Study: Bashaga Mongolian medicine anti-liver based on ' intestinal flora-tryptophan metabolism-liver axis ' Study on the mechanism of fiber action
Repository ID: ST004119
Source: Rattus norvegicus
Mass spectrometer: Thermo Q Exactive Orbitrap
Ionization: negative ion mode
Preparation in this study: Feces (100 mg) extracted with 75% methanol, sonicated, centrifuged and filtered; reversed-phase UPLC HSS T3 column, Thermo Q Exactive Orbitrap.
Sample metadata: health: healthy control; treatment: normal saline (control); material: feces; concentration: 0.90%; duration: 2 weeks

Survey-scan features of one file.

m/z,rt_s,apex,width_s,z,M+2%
565.283,268,4.2e4,13,-,-
423.239,268,4.1e4,24,-,-
123.008,268,4.0e4,111,-,-
325.184,268,3.9e4,28,-,-
421.223,270,2.4e4,11,-,-
526.321,272,2.6e5,11,-,-
379.213,272,1.7e5,11,-,-
393.265,272,6.7e4,13,-,-
117.054,272,3.0e4,43,-,-
409.172,274,3.3e5,9,1,-
551.268,274,2.9e5,9,1,-
299.186,274,2.2e5,11,-,-
325.202,274,2.0e5,39,1,-
407.210,274,1.5e5,18,-,-
552.319,274,1.4e5,9,-,-
397.168,274,8.2e4,30,-,-
424.783,274,6.7e4,26,-,-
484.279,274,6.0e4,9,-,-
408.789,274,4.9e4,39,-,-
105.959,274,3.5e4,28,-,-
116.024,274,3.0e4,9,-,-
234.158,274,1.8e4,19,-,-
485.291,276,4.4e5,11,1,-
911.500,276,1.7e5,11,1,-
553.210,276,1.6e5,9,-,-
401.200,276,1.9e4,15,-,-
315.218,276,1.7e4,17,-,-
521.348,281,3.3e5,11,1,-
795.453,281,2.0e5,8,-,-
293.140,281,1.8e5,11,-,-
539.302,281,9.9e4,15,-,-
439.252,281,6.7e4,8,-,-
279.160,281,6.1e4,8,-,-
493.281,281,5.8e4,21,-,-
213.113,281,3.7e4,8,-,-
333.207,283,1.2e5,13,-,-
323.154,283,1.1e5,8,-,-
331.155,283,1.0e5,11,-,-
257.176,283,8.1e4,11,-,-
297.171,283,5.4e4,11,-,-
241.144,283,5.3e4,24,-,-
280.622,283,5.2e4,17,-,-
611.344,283,4.7e4,15,-,-
309.171,283,4.6e4,11,-,-
352.221,283,3.4e4,8,-,-
254.148,283,3.4e4,8,-,-
498.290,285,2.6e5,8,-,-
324.846,285,1.5e5,26,-,-
285.207,285,8.6e4,8,-,-
180.899,285,7.2e4,35,-,-
134.035,285,6.3e4,54,-,-
247.892,285,5.0e4,30,-,-
498.784,285,4.4e4,35,-,-
337.861,285,4.4e4,41,-,-
196.926,285,4.4e4,37,-,-
482.789,285,4.4e4,50,-,-
326.830,285,4.2e4,41,-,-
305.861,285,4.0e4,35,-,-
381.265,285,3.9e4,19,-,-
130.040,285,3.8e4,48,-,-
280.869,285,3.7e4,30,-,-
196.906,285,3.4e4,37,-,-
179.935,285,3.4e4,43,-,-
539.267,285,3.3e4,19,-,-
115.039,285,3.0e4,8,-,-
252.916,285,3.0e4,31,-,-
132.056,285,2.5e4,39,-,-
471.275,287,4.0e5,9,-,-
720.358,287,1.8e5,9,-,-
291.124,287,1.8e5,15,-,-
223.170,287,6.9e4,10,-,-
182.896,287,3.2e4,13,-,-
279.861,287,2.3e4,24,-,-
113.023,287,2.3e4,74,-,-
569.278,287,1.9e4,19,-,-
449.185,289,1.1e5,9,-,-
225.055,289,1.0e5,11,-,-
498.250,289,5.8e4,15,-,-
396.215,289,5.5e4,9,-,-
467.250,289,5.0e4,11,-,-
385.239,289,4.7e4,9,-,-
506.320,289,3.3e4,13,-,-
526.321,291,2.9e5,9,1,-
313.239,291,2.7e5,18,1,-
381.960,291,2.0e5,7,-,-
383.957,291,1.7e5,9,-,-
327.181,291,1.3e5,9,-,-
221.118,291,1.2e5,9,-,-
765.442,291,8.8e4,9,-,-
497.349,291,8.5e4,18,-,-
471.243,291,8.5e4,21,-,-
553.320,291,6.9e4,18,-,-
237.113,291,5.8e4,17,-,-
579.262,291,5.1e4,9,-,-
199.097,291,4.5e4,7,-,-
543.263,291,4.5e4,11,-,-
376.216,291,4.5e4,9,-,-
485.327,291,4.1e4,9,-,-
258.916,291,3.7e4,35,-,-
192.928,291,3.2e4,37,-,-
337.239,291,3.2e4,20,-,-
107.035,291,3.1e4,19,-,-
401.255,291,2.5e4,18,-,-
311.169,291,2.4e4,9,-,-
211.921,291,2.4e4,26,-,-
484.303,293,4.6e5,7,1,-
213.916,293,3.1e5,48,-,-
267.127,293,3.0e5,9,-,-
245.895,293,3.0e5,37,-,-
387.254,293,2.2e5,9,-,-
149.912,293,1.9e5,28,-,-
433.259,293,1.5e5,11,-,-
483.206,293,1.2e5,9,-,-
262.858,293,9.2e4,46,-,-
357.265,293,8.1e4,19,-,-
469.226,293,6.1e4,13,-,-
127.014,293,6.1e4,115,-,-
504.342,293,5.9e4,17,-,-
242.900,293,5.6e4,37,-,-
227.129,293,5.3e4,15,-,-
524.303,293,5.0e4,18,-,-
342.844,293,4.8e4,37,-,-
457.282,293,4.2e4,15,-,-
306.816,293,4.2e4,46,-,-
303.218,293,4.1e4,21,-,-
251.846,293,3.0e4,41,-,-
265.144,293,3.0e4,18,-,-
263.866,293,2.9e4,28,-,-
510.315,293,2.8e4,15,-,-
241.912,293,2.8e4,20,-,-
385.205,293,2.8e4,15,-,-
359.208,293,2.8e4,13,-,-
463.291,293,2.7e4,11,-,-
407.244,293,2.5e4,43,-,-
138.019,293,2.3e4,37,-,-
188.912,293,2.1e4,30,-,-
591.319,296,2.4e5,11,1,-
488.310,296,1.9e5,11,-,-
357.174,296,1.7e5,11,-,-
774.444,296,1.2e5,11,1,-
435.275,296,9.6e4,11,-,-
619.257,296,9.0e4,15,-,-
479.338,296,7.4e4,65,1,-
541.316,296,6.3e4,18,-,-
527.306,296,4.2e4,13,-,-
314.818,296,4.0e4,37,-,-
463.271,296,3.9e4,32,-,-
529.338,296,3.4e4,15,-,-
171.066,296,2.4e4,96,-,-
189.931,296,2.2e4,26,-,-
475.307,298,2.0e5,26,1,-
285.126,298,7.9e4,11,-,-
535.237,298,5.5e4,15,-,-
352.221,298,4.0e4,9,-,-
443.280,298,3.8e4,35,-,-
483.333,298,3.3e4,17,-,-
149.023,298,2.3e4,70,-,-
207.102,300,4.4e5,9,-,-
255.160,300,3.8e5,15,1,-
498.290,300,2.9e5,9,-,-
491.278,300,2.4e5,28,1,-
515.302,300,2.2e5,9,1,-
251.092,300,1.6e5,9,-,-
243.160,300,1.5e5,7,-,-
179.107,300,1.2e5,9,-,-
317.067,300,1.0e5,9,-,-
651.411,300,8.6e4,9,-,-
656.330,300,6.4e4,33,1,-
197.816,300,3.7e4,18,-,-
220.834,300,2.4e4,37,-,-
359.244,302,3.7e5,9,1,-
383.223,302,1.6e5,13,1,-
225.926,302,1.0e5,37,-,-
638.331,302,4.0e4,26,-,-
565.284,302,3.7e4,24,-,-
589.304,302,3.5e4,11,-,-
385.260,302,3.3e4,13,-,-
155.896,302,2.2e4,22,-,-
413.255,302,2.0e4,15,-,-
275.906,302,1.9e4,15,-,-
457.296,304,1.5e5,15,1,-
515.226,304,1.4e5,9,-,-
503.232,304,1.2e5,13,-,-
405.195,304,1.2e5,15,-,-
399.184,304,1.1e5,13,-,-
483.296,304,9.1e4,9,-,-
177.091,304,6.7e4,20,-,-
448.315,304,3.8e4,35,-,-
331.192,304,3.3e4,18,-,-
157.862,304,2.5e4,15,-,-
423.206,307,3.0e5,22,1,-
445.296,307,1.2e5,20,1,-
369.138,307,1.1e5,9,-,-
377.233,307,8.0e4,35,-,-
401.200,307,4.8e4,26,-,-
495.369,307,3.3e4,32,-,-
401.233,307,2.7e4,13,-,-
269.139,307,2.4e4,9,-,-
270.778,307,2.3e4,24,-,-
552.127,309,3.5e5,15,-,-
